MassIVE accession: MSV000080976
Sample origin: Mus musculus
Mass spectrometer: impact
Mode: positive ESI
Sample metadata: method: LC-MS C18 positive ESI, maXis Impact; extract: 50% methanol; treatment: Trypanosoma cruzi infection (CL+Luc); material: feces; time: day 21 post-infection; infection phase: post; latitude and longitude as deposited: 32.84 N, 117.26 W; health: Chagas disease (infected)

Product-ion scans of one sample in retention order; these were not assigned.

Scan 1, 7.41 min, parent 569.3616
质荷比,相对强度
87.0504,0.02
109.1057,0.02
117.0948,0.04
131.0730,0.04
147.0689,0.02
277.2234,0.02
508.6714,0.02
513.3002,0.02
535.3136,0.02
540.3561,0.02
540.8615,0.02
569.3610,1.00

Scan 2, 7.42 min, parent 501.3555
质荷比,相对强度
411.3346,0.02
413.3034,0.02
467.3206,0.03
498.3637,0.04
499.2831,0.02
499.3372,0.07
499.3790,0.29
501.3575,1.00

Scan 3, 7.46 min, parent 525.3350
质荷比,相对强度
86.1018,0.04
104.1123,0.20
125.0034,0.04
184.0782,1.00
185.0815,0.08
341.3105,0.08
496.3369,0.06
506.3683,0.05
525.3348,0.77

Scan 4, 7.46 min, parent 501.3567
质荷比,相对强度
99.0840,0.05
467.3040,0.11
467.8224,0.07
498.3721,0.07
499.3332,0.14
499.3770,0.36
501.3609,1.00

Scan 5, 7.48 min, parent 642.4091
质荷比,相对强度
103.0470,0.02
117.0976,0.03
131.0745,0.06
133.0910,0.02
165.0959,0.10
199.0269,0.02
313.2034,0.01
321.2473,0.01
346.2770,0.01
357.2348,0.03
465.3712,0.02
469.3666,0.09
470.3695,0.04
606.4021,0.08
606.9021,0.03
607.4011,0.03
613.9160,0.02
642.4079,1.00

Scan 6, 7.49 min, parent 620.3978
质荷比,相对强度
103.0822,0.02
117.0985,0.03
131.0753,0.10
133.0936,0.02
175.1369,0.03
233.1790,0.02
347.1717,0.03
353.1996,0.04
415.9807,0.02
540.0045,0.03
584.3884,0.12
584.8915,0.07
585.3925,0.02
617.4312,0.02
620.3948,1.00

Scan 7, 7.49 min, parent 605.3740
质荷比,相对强度
109.1058,0.04
117.0954,0.04
125.1031,0.03
131.0753,0.11
135.1207,0.04
165.0956,0.36
261.2234,0.04
279.2323,0.08
337.2371,0.19
338.2375,0.03
569.3618,0.34
569.8641,0.12
570.3726,0.07
576.8732,0.04
602.3940,0.03
603.3852,0.08
603.4583,0.05
605.3735,1.00

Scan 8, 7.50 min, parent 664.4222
质荷比,相对强度
87.0510,0.02
103.0454,0.02
117.0965,0.03
131.0753,0.02
175.1376,0.03
233.1814,0.02
339.2208,0.01
377.1841,0.02
435.2223,0.02
625.4330,0.02
626.4471,0.02
628.4018,0.02
628.8942,0.02
635.4196,0.04
635.9234,0.02
661.4697,0.03
662.4037,0.02
664.4225,1.00

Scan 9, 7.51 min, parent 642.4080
质荷比,相对强度
117.0973,0.04
131.0738,0.01
133.0898,0.01
157.1294,0.01
165.0956,0.03
175.1381,0.02
233.1772,0.01
333.1512,0.02
357.2406,0.01
389.2599,0.01
391.1954,0.01
469.3665,0.04
470.3680,0.02
606.3872,0.02
606.8979,0.02
613.4018,0.02
613.9121,0.02
642.4094,1.00

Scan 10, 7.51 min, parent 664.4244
质荷比,相对强度
87.0487,0.01
99.0870,0.03
115.0786,0.01
117.0968,0.03
175.1370,0.03
371.2473,0.02
377.1781,0.01
435.2176,0.01
493.2654,0.01
551.3079,0.01
625.4564,0.01
628.3963,0.02
635.4161,0.03
635.9214,0.01
661.4546,0.02
662.3997,0.02
662.4667,0.01
664.4223,1.00

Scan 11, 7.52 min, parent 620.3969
质荷比,相对强度
103.0453,0.01
115.0805,0.01
117.0938,0.03
131.0755,0.02
175.1357,0.01
291.2195,0.01
353.2023,0.01
371.2462,0.02
405.2167,0.02
521.2913,0.01
540.0117,0.01
584.3856,0.04
584.8834,0.03
591.3954,0.02
591.8933,0.03
617.4430,0.01
618.4061,0.01
620.3952,1.00

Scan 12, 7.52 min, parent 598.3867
质荷比,相对强度
87.0509,0.01
99.0851,0.01
117.0961,0.06
131.0736,0.01
175.1385,0.02
233.1775,0.02
291.2142,0.01
303.1459,0.01
419.2215,0.01
457.3284,0.01
562.3743,0.05
562.8719,0.02
563.3792,0.01
569.3821,0.02
569.8806,0.01
570.3795,0.02
593.3455,0.01
598.3825,1.00

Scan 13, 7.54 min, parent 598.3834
质荷比,相对强度
103.0431,0.01
108.0929,0.01
117.0958,0.06
119.0731,0.01
131.0760,0.01
157.1082,0.01
175.1397,0.01
186.1294,0.01
205.1096,0.01
233.1815,0.02
291.2236,0.01
313.2025,0.01
419.2317,0.01
477.2731,0.01
562.3717,0.02
569.3851,0.03
569.8818,0.01
598.3828,1.00

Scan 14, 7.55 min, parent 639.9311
质荷比,相对强度
99.0846,0.36
103.0441,0.49
117.0958,1.00
131.0728,0.42
157.1079,0.37
165.0956,0.37
175.1370,0.81
186.1300,0.49
215.1490,0.33
333.1528,0.54
389.2562,0.44
447.2893,0.34
449.2430,0.48
613.4075,0.79
613.9047,0.75
623.3631,0.69
636.4250,0.58
636.9310,0.43

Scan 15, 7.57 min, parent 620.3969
质荷比,相对强度
103.0451,0.01
115.0804,0.01
117.0953,0.03
157.1071,0.01
163.1019,0.01
165.0950,0.02
175.1380,0.02
289.1264,0.01
322.2711,0.01
347.1696,0.02
389.2526,0.02
463.2583,0.01
521.3002,0.02
540.0073,0.02
579.3412,0.03
591.3882,0.02
617.4227,0.01
620.3954,1.00

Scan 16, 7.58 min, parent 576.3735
质荷比,相对强度
87.0519,0.01
99.0857,0.01
103.0458,0.01
115.0818,0.01
117.0966,0.03
161.0867,0.01
175.1378,0.01
313.2001,0.01
317.1601,0.01
389.2589,0.02
433.2429,0.02
491.2815,0.01
547.3653,0.02
547.8690,0.02
548.3630,0.01
573.3600,0.01
574.3820,0.01
576.3695,1.00

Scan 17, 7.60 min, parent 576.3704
质荷比,相对强度
87.0497,0.01
95.0955,0.01
103.0445,0.03
117.0966,0.03
175.1373,0.01
317.1651,0.01
375.2078,0.02
433.2477,0.02
447.2928,0.01
487.3286,0.01
491.2836,0.01
505.3433,0.01
540.3713,0.01
547.3602,0.02
547.8680,0.01
549.3285,0.02
550.3313,0.01
576.3695,1.00

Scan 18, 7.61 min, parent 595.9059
质荷比,相对强度
99.0886,0.34
103.0453,0.39
115.0788,0.45
117.0958,1.00
175.1374,0.77
233.1831,0.27
303.1442,0.34
419.2182,0.27
477.2626,0.37
569.3766,0.40
569.8807,0.45
592.3904,0.30
592.8978,0.33
593.3445,0.34
594.3542,0.28

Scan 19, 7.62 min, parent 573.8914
质荷比,相对强度
99.0887,0.29
117.0971,0.71
161.0897,0.30
162.0866,0.30
175.1369,0.64
184.0781,0.30
233.1784,0.33
255.1598,0.47
313.2048,0.33
317.1622,0.34
331.2170,0.30
375.2025,0.68
433.2386,0.48
491.2872,0.56
547.3661,1.00
547.8632,0.43
549.3269,0.90
570.9005,0.30

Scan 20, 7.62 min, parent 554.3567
质荷比,相对强度
117.0633,0.02
117.0964,0.05
131.0724,0.02
313.2773,0.02
389.2455,0.02
496.3387,0.02
525.3638,0.04
525.8553,0.03
551.3447,0.02
554.3560,1.00

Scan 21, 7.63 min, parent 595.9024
质荷比,相对强度
117.0958,1.00
157.1107,0.32
175.1353,0.44
303.1508,0.36
331.2125,0.35
361.1885,0.49
462.2698,0.36
569.8883,0.36
592.3994,0.52
592.8752,0.33
593.3456,0.66
594.3692,0.41

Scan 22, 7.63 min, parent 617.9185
质荷比,相对强度
89.0651,0.48
103.0448,0.69
117.0956,0.39
123.1220,0.44
131.0796,0.41
133.0889,0.77
333.2567,0.43
479.3187,0.57
480.3252,0.52
504.2756,0.42
540.0051,0.65
557.6968,1.00
614.4092,0.68
614.9017,0.43
615.3830,0.40
616.3817,0.51

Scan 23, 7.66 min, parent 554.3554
质荷比,相对强度
117.0593,0.01
117.0968,0.02
131.0745,0.01
145.0924,0.01
175.1359,0.02
331.1762,0.02
389.2169,0.02
447.2574,0.02
525.2656,0.01
525.3604,0.03
525.8572,0.04
551.6865,0.01
554.3563,1.00

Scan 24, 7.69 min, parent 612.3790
质荷比,相对强度
87.0496,0.04
103.0451,0.04
117.0967,0.04
131.0754,0.14
133.0911,0.03
141.0248,0.03
175.1374,0.03
295.2296,0.03
375.2227,0.03
547.3535,0.03
553.0281,0.03
557.3704,0.03
576.3222,0.03
576.3680,0.21
576.8693,0.17
577.3774,0.08
609.3882,0.03
612.3797,1.00

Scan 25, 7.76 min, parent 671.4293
质荷比,相对强度
103.0448,0.01
117.0944,0.04
157.1101,0.02
175.1381,0.03
233.1789,0.01
313.2032,0.01
333.1555,0.02
348.2910,0.23
349.2938,0.05
389.2522,0.02
391.1924,0.01
507.2805,0.01
565.3188,0.02
623.3586,0.01
642.4279,0.01
642.9314,0.01
669.4557,0.01
671.4295,1.00

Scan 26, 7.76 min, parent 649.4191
质荷比,相对强度
117.0970,0.04
131.0755,0.01
175.1381,0.03
233.1806,0.01
313.2064,0.01
326.3089,0.03
335.2562,0.06
336.2571,0.01
389.2538,0.01
405.2093,0.02
463.2549,0.02
521.2933,0.02
579.3342,0.02
620.4105,0.02
620.9130,0.01
621.4136,0.01
637.3833,0.01
649.4164,1.00

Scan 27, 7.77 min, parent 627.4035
质荷比,相对强度
87.0512,0.01
99.0859,0.01
117.0965,0.04
157.1200,0.01
175.1369,0.03
233.1779,0.02
303.1404,0.01
313.2049,0.01
317.1818,0.01
335.1895,0.01
361.1838,0.02
419.2303,0.01
447.2912,0.01
477.2626,0.01
593.3507,0.01
598.3995,0.02
598.9090,0.02
627.4035,1.00

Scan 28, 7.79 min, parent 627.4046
质荷比,相对强度
99.0839,0.01
117.0984,0.04
157.1095,0.01
175.1367,0.03
233.1786,0.02
285.1354,0.01
303.1435,0.01
317.1778,0.01
361.1838,0.02
389.2545,0.01
419.2268,0.02
447.2918,0.01
477.2718,0.01
535.3055,0.01
593.3521,0.02
598.3934,0.02
598.9049,0.01
627.4028,1.00

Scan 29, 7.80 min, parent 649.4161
质荷比,相对强度
99.0860,0.01
108.0926,0.01
117.0960,0.05
157.1226,0.01
175.1346,0.03
233.1801,0.01
335.2599,0.12
336.2606,0.02
389.2471,0.01
463.2560,0.01
471.3871,0.03
472.3809,0.02
521.2888,0.02
579.3340,0.01
620.4122,0.01
620.9185,0.02
647.4307,0.02
649.4158,1.00

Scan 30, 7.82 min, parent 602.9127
质荷比,相对强度
87.0501,0.40
103.0453,0.42
117.0973,1.00
157.1118,0.36
165.0977,0.37
175.1362,0.80
233.1789,0.43
317.1603,0.43
375.2018,0.45
433.2418,0.40
547.3623,0.52
547.7008,0.37
549.3192,0.28
569.3841,0.28
576.3746,0.45
576.8906,0.53
599.4008,0.32
601.3512,0.27

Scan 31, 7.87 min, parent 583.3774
质荷比,相对强度
117.0594,0.01
117.0974,0.03
157.1272,0.01
175.1384,0.01
233.1790,0.01
331.2140,0.01
339.2931,0.01
371.2490,0.01
389.2169,0.02
447.2623,0.02
448.2644,0.01
505.3022,0.01
528.0112,0.01
554.3745,0.05
554.8790,0.02
555.3668,0.01
563.3410,0.01
583.3755,1.00

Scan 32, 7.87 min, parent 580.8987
质荷比,相对强度
117.0594,0.37
117.0964,0.79
157.1100,0.21
175.1393,0.65
233.1847,0.30
313.2057,0.28
339.2795,0.23
371.2443,0.19
389.2194,0.50
389.2549,0.35
390.2278,0.22
447.2541,0.30
505.2984,0.31
505.3324,0.17
554.3748,1.00
554.8702,0.50
563.3427,0.31
578.0389,0.33

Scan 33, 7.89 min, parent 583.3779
质荷比,相对强度
117.0592,0.01
117.0963,0.01
131.0735,0.01
145.0914,0.01
175.1385,0.01
313.2013,0.01
331.2111,0.01
339.2890,0.01
389.2169,0.03
389.2517,0.01
447.2663,0.01
505.2952,0.01
545.3668,0.01
554.3741,0.06
554.8795,0.02
555.8800,0.01
563.3524,0.01
583.3773,1.00

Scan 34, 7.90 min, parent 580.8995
质荷比,相对强度
117.0978,0.67
145.0905,0.32
175.1373,0.34
233.1790,0.31
331.1754,0.32
339.2828,0.19
371.2471,0.17
389.2169,0.33
390.2210,0.23
447.2544,0.26
447.2913,0.22
505.2951,0.19
554.3808,1.00
554.8771,0.55
555.3715,0.18
563.3351,0.54
577.3917,0.25
579.3445,0.22

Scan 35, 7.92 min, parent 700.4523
质荷比,相对强度
87.0495,0.02
103.0447,0.02
108.0940,0.01
115.0814,0.01
117.0974,0.07
137.1122,0.01
157.1207,0.02
158.0810,0.01
175.1384,0.05
186.1304,0.03
233.1798,0.02
291.2198,0.01
313.2010,0.01
391.1984,0.01
623.3651,0.02
671.4404,0.02
681.4081,0.02
700.4510,1.00

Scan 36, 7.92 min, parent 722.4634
质荷比,相对强度
99.0871,0.01
117.0962,0.05
157.1069,0.02
157.1306,0.01
175.1373,0.04
180.0905,0.02
186.1284,0.03
313.2036,0.02
319.1386,0.01
377.1873,0.02
389.2578,0.01
435.2186,0.02
493.2596,0.01
551.3116,0.01
667.3904,0.03
693.4559,0.01
693.9607,0.02
722.4642,1.00

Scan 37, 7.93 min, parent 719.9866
质荷比,相对强度
87.0517,0.21
99.0849,0.30
117.0960,1.00
157.1075,0.30
175.1375,1.00
215.1489,0.23
233.1794,0.47
306.2849,0.28
319.1359,0.22
389.2522,0.24
551.3035,0.25
609.3464,0.29
667.3941,0.26
693.4568,0.21
693.9633,0.33
716.4721,0.79
716.9827,0.26
717.4813,0.28

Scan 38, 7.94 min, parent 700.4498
质荷比,相对强度
87.0501,0.01
99.0857,0.01
103.0438,0.02
115.0802,0.02
117.0954,0.03
157.1091,0.01
157.1272,0.02
175.1370,0.04
233.1790,0.02
333.1553,0.02
389.2530,0.02
391.1985,0.01
449.2397,0.02
507.2728,0.02
565.3235,0.02
623.3613,0.02
681.3992,0.02
700.4507,1.00

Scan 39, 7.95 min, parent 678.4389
质荷比,相对强度
99.0868,0.01
103.0432,0.02
108.0906,0.01
117.0971,0.04
131.0752,0.01
157.1107,0.01
157.1263,0.02
175.1380,0.04
233.1809,0.01
289.1327,0.01
347.1698,0.02
367.1998,0.02
389.2547,0.02
405.2155,0.01
521.3001,0.02
638.3834,0.01
649.4323,0.02
678.4380,1.00

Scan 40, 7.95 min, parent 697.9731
质荷比,相对强度
108.0906,0.46
115.0804,0.38
117.0969,1.00
157.1287,0.36
175.1378,0.95
233.1771,0.62
333.1535,0.38
367.1966,0.39
389.2502,0.34
391.1982,0.39
447.2920,0.28
449.2416,0.28
507.2796,0.33
565.3179,0.45
671.4488,0.28
681.3996,0.42
694.4624,0.96
694.9625,0.40

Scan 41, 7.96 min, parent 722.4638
质荷比,相对强度
99.0856,0.02
115.0800,0.02
117.0961,0.07
157.1083,0.02
175.1391,0.06
180.0914,0.03
186.1252,0.02
233.1792,0.02
255.1590,0.02
313.2032,0.03
319.1404,0.02
389.2583,0.02
435.2231,0.03
493.2650,0.02
609.3441,0.03
667.3884,0.02
693.4618,0.02
722.4637,1.00

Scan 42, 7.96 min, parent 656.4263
质荷比,相对强度
99.0843,0.01
117.0961,0.04
157.1084,0.02
175.1368,0.02
233.1807,0.02
303.1453,0.01
361.1856,0.01
389.2533,0.01
419.2303,0.01
535.3051,0.01
593.3478,0.01
596.0553,0.01
620.4131,0.01
621.4211,0.01
627.4184,0.02
628.4208,0.01
653.4015,0.01
656.4246,1.00

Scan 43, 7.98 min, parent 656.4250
质荷比,相对强度
87.0494,0.02
99.0861,0.01
103.0431,0.01
117.0958,0.03
157.1093,0.02
175.1371,0.03
186.1289,0.01
233.1783,0.02
313.2063,0.01
361.1872,0.01
389.2529,0.02
419.2255,0.02
447.2998,0.01
477.2724,0.02
535.3102,0.02
627.4104,0.01
651.3969,0.01
656.4247,1.00

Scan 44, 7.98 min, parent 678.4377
质荷比,相对强度
87.0499,0.02
99.0862,0.02
103.0433,0.02
117.0954,0.05
131.0750,0.01
175.1373,0.04
233.1786,0.02
331.2144,0.01
347.1722,0.01
367.1989,0.02
405.2120,0.02
447.2966,0.01
463.2512,0.02
521.2969,0.01
579.3381,0.02
637.3722,0.01
649.4312,0.02
678.4374,1.00

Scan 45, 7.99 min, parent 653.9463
质荷比,相对强度
87.0511,0.37
108.0916,0.30
117.0966,0.62
175.1377,1.00
186.1298,0.26
205.1119,0.25
233.1800,0.36
331.2146,0.27
361.1873,0.28
389.2542,0.25
419.2255,0.27
447.2922,0.27
535.3127,0.50
593.3547,0.24
596.3914,0.33
627.4186,0.33
627.9194,0.36
651.3915,0.49

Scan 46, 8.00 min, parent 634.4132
质荷比,相对强度
103.0449,0.01
117.0966,0.04
157.1061,0.01
175.1372,0.03
233.1796,0.01
313.2027,0.01
317.1630,0.02
375.2011,0.02
389.2534,0.01
433.2468,0.02
447.2962,0.01
491.2831,0.02
549.3305,0.01
605.4135,0.03
605.9109,0.01
607.3726,0.01
631.4033,0.01
634.4117,1.00

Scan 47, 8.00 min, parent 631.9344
质荷比,相对强度
87.0493,0.29
99.0861,0.24
103.0438,0.47
117.0961,0.87
157.1277,0.28
161.0851,0.40
175.1373,1.00
186.1292,0.29
233.1794,0.55
331.2157,0.24
375.2003,0.60
389.2519,0.56
433.2405,0.44
447.2975,0.25
491.2811,0.28
549.3269,0.31
605.9099,0.22
607.3731,0.32

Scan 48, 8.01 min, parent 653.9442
质荷比,相对强度
117.0959,0.86
157.1258,0.33
175.1381,1.00
186.1285,0.41
215.1498,0.35
233.1770,0.38
313.2014,0.38
331.2094,0.34
361.1858,0.38
419.2254,0.57
477.2658,0.38
535.3074,0.41
596.3882,0.40
627.4214,0.69
628.4203,0.29
650.4392,0.57
651.3912,0.49
652.3918,0.38

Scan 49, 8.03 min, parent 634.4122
质荷比,相对强度
99.0858,0.01
103.0447,0.02
117.0969,0.04
175.1366,0.02
186.1283,0.01
313.2037,0.01
331.2126,0.01
375.1999,0.01
389.2557,0.02
433.2434,0.02
491.2888,0.03
549.3240,0.02
605.4125,0.03
605.9066,0.02
606.4123,0.01
607.3619,0.02
631.4026,0.01
634.4107,1.00

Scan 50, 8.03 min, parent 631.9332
质荷比,相对强度
103.0451,0.63
117.0967,0.78
137.1091,0.22
157.1313,0.23
161.0894,0.26
175.1370,1.00
186.1301,0.22
233.1752,0.37
313.2002,0.26
375.2059,0.35
389.2549,0.26
433.2403,0.45
489.2777,0.23
491.2828,0.57
605.4099,0.52
605.9076,0.32
607.3712,0.32
628.4294,0.45

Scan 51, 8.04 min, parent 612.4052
质荷比,相对强度
99.0852,0.02
117.0955,0.05
131.0755,0.01
149.1406,0.01
157.1286,0.02
175.1397,0.04
233.1823,0.02
279.2334,0.01
313.2086,0.02
389.2133,0.02
447.2682,0.02
505.3011,0.01
552.0325,0.03
552.6914,0.02
583.3936,0.03
583.8914,0.04
609.6920,0.02
612.3984,1.00

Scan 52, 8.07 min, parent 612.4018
质荷比,相对强度
117.0585,0.01
117.0963,0.02
157.1107,0.01
157.1276,0.02
175.1382,0.03
233.1783,0.01
331.1791,0.01
389.2185,0.02
389.2538,0.02
447.2594,0.03
447.2941,0.02
505.3021,0.02
552.3708,0.01
563.3497,0.01
583.3941,0.04
583.8984,0.04
584.3956,0.02
612.3982,1.00

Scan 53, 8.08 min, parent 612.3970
质荷比,相对强度
87.0505,0.01
117.0606,0.01
117.0961,0.03
175.1365,0.02
255.1593,0.01
331.1719,0.02
389.2166,0.03
389.2532,0.01
447.2596,0.02
448.2592,0.01
505.2952,0.02
505.3336,0.01
563.3411,0.01
583.3953,0.08
583.8937,0.03
584.3901,0.01
584.8980,0.01
612.3974,1.00

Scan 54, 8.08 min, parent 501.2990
质荷比,相对强度
499.3437,0.23
501.2991,1.00

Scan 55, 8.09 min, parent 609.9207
质荷比,相对强度
117.0592,0.43
117.0966,0.78
175.1377,0.36
233.1764,0.21
279.2380,0.17
331.1783,0.21
389.2202,0.35
389.2468,0.36
447.2597,0.40
448.2762,0.20
472.2837,0.18
505.3006,0.20
548.3636,0.23
563.3412,0.32
583.3958,1.00
583.9009,0.63
606.4258,0.20
607.4194,0.17

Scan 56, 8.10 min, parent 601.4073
质荷比,相对强度
87.0480,0.05
117.0974,0.07
157.1304,0.05
175.1014,0.07
175.1360,0.06
233.1412,0.04
319.1987,0.35
320.2003,0.09
325.2172,0.09
331.1700,0.05
337.2086,1.00
338.2118,0.19
355.2184,0.06
389.2178,0.11
447.2555,0.09
447.3077,0.04
505.2999,0.11
563.3434,0.07

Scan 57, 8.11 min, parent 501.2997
质荷比,相对强度
499.3408,1.00
501.3000,0.68

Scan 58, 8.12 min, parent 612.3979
质荷比,相对强度
99.0848,0.02
117.0594,0.02
117.0959,0.03
157.1079,0.02
233.1786,0.02
313.2026,0.01
331.1783,0.02
389.2149,0.03
389.2540,0.02
447.2575,0.03
447.2932,0.02
505.2998,0.01
563.3402,0.02
583.4030,0.05
583.9020,0.04
584.3951,0.01
609.4130,0.01
612.3983,1.00

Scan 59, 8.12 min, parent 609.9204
质荷比,相对强度
115.0796,0.31
117.0614,0.41
117.0967,0.85
157.1284,0.31
175.1376,0.61
233.1788,0.41
313.2048,0.35
325.2161,0.34
327.2251,0.34
389.2209,0.58
389.2559,0.34
447.2582,0.42
505.2990,0.67
563.3472,0.37
583.3959,1.00
583.8980,0.74
606.4086,0.51
606.9175,0.45

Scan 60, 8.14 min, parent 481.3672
质荷比,相对强度
95.0925,0.02
165.0966,0.02
187.0814,0.02
253.1275,0.02
281.0524,0.02
395.2974,0.04
399.3288,0.04
451.3488,0.02
452.3625,0.02
479.3162,0.49
481.3670,1.00

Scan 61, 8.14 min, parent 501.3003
质荷比,相对强度
498.3645,0.06
499.2851,0.24
499.3419,1.00
501.2990,0.96

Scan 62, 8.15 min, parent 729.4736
质荷比,相对强度
99.0873,0.01
103.0447,0.02
117.0969,0.08
157.1093,0.03
158.0766,0.02
175.1373,0.06
186.1269,0.02
233.1792,0.04
331.2117,0.02
389.2561,0.02
391.1960,0.03
447.2992,0.02
449.2379,0.02
507.2789,0.02
565.3210,0.02
623.3613,0.03
681.4097,0.02
729.4710,1.00

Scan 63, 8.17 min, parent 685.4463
质荷比,相对强度
87.0508,0.01
103.0449,0.03
108.0926,0.01
117.0968,0.05
157.1099,0.02
175.1384,0.03
186.1285,0.02
313.2002,0.02
361.1873,0.01
389.2570,0.01
419.2237,0.02
447.2932,0.02
477.2708,0.01
535.3137,0.03
593.3528,0.02
651.3901,0.03
656.9440,0.02
685.4454,1.00

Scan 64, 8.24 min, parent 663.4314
质荷比,相对强度
99.0862,0.02
103.0441,0.02
117.0970,0.02
157.1103,0.02
175.1371,0.03
233.1785,0.02
313.2035,0.02
331.2115,0.01
375.2008,0.03
389.2520,0.03
433.2428,0.03
447.2937,0.02
491.2867,0.02
607.3716,0.03
608.3690,0.02
634.4305,0.02
661.4674,0.02
663.4319,1.00

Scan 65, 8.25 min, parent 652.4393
质荷比,相对强度
87.0481,0.09
99.0870,0.15
103.0430,0.15
117.0949,0.17
157.1271,0.13
175.1374,0.15
337.2757,1.00
338.2780,0.31
375.2012,0.12
433.2473,0.12
491.2802,0.11
549.3385,0.10
596.0617,0.14
596.3966,0.09
648.9087,0.10
649.4124,0.14
650.0803,0.16
650.4086,0.13

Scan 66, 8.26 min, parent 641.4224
质荷比,相对强度
117.0598,0.02
117.0959,0.06
175.1367,0.04
186.1295,0.02
233.1786,0.02
313.2039,0.02
389.2132,0.02
447.2608,0.02
447.2852,0.02
505.3036,0.02
563.3607,0.02
581.3798,0.03
581.7203,0.03
582.0547,0.02
612.4154,0.03
612.9164,0.03
621.3876,0.02
641.4180,1.00

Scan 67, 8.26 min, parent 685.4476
质荷比,相对强度
99.0883,0.03
103.0436,0.05
115.0767,0.03
117.0951,0.10
131.0725,0.04
147.0704,0.03
175.1368,0.07
389.2526,0.05
447.2968,0.03
625.4048,0.07
625.7438,0.06
626.0831,0.03
630.0894,0.03
630.4082,0.06
649.4269,0.03
680.4428,0.03
682.4108,0.04
685.4462,1.00

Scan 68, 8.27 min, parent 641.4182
质荷比,相对强度
115.0804,0.02
117.0604,0.03
117.0971,0.04
175.1388,0.02
233.1794,0.02
313.2008,0.01
389.2182,0.02
389.2526,0.02
447.2603,0.02
447.2848,0.02
563.3371,0.02
581.7122,0.02
582.0534,0.01
586.3983,0.01
612.4146,0.04
612.9200,0.03
621.3828,0.02
641.4192,1.00

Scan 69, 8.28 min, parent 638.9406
质荷比,相对强度
117.0592,0.48
117.0963,0.68
175.1365,0.56
233.1767,0.30
291.2201,0.32
331.2084,0.35
389.2153,0.43
389.2539,0.62
447.2594,0.45
447.3008,0.47
505.2990,0.37
563.3486,0.32
581.3803,0.56
612.4164,1.00
612.9202,0.53
635.4365,0.36
635.7391,0.39
636.3960,0.43

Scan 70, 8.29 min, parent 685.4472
质荷比,相对强度
117.0960,0.13
131.0750,0.07
233.1784,0.05
630.0737,0.05
685.4453,1.00

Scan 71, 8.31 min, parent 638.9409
质荷比,相对强度
117.0599,0.56
117.0968,0.95
175.1388,0.55
233.1786,0.43
313.2002,0.25
389.2175,0.50
389.2521,0.25
447.2888,0.42
505.3001,0.25
563.3428,0.39
581.2421,0.40
581.3804,0.27
612.4138,1.00
612.9163,0.32
621.3832,0.46
635.4160,0.50
635.7330,0.64
636.0695,0.25

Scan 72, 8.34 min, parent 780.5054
质荷比,相对强度
99.0857,0.06
103.0442,0.03
108.0905,0.03
115.0807,0.02
117.0969,0.09
131.0771,0.02
157.1118,0.04
175.1359,0.07
186.1289,0.03
233.1762,0.04
313.2021,0.03
331.2134,0.04
377.1802,0.03
389.2527,0.04
435.2231,0.04
447.2960,0.04
667.3922,0.04
780.5066,1.00

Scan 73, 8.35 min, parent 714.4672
质荷比,相对强度
87.0499,0.02
99.0867,0.02
103.0444,0.02
117.0972,0.07
157.1098,0.03
175.1380,0.05
186.1278,0.03
233.1781,0.02
331.2059,0.02
361.1852,0.02
389.2522,0.02
419.2310,0.03
477.2680,0.03
593.3498,0.02
651.3945,0.03
685.4658,0.02
709.4374,0.03
714.4657,1.00

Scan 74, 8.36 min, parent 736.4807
质荷比,相对强度
108.0917,0.02
115.0821,0.02
117.0962,0.06
157.1109,0.04
175.1376,0.06
186.1275,0.03
233.1820,0.02
313.2051,0.02
389.2586,0.03
405.2096,0.02
447.2946,0.03
463.2551,0.03
521.2970,0.02
579.3337,0.02
637.3796,0.02
695.4159,0.03
707.4822,0.02
736.4797,1.00
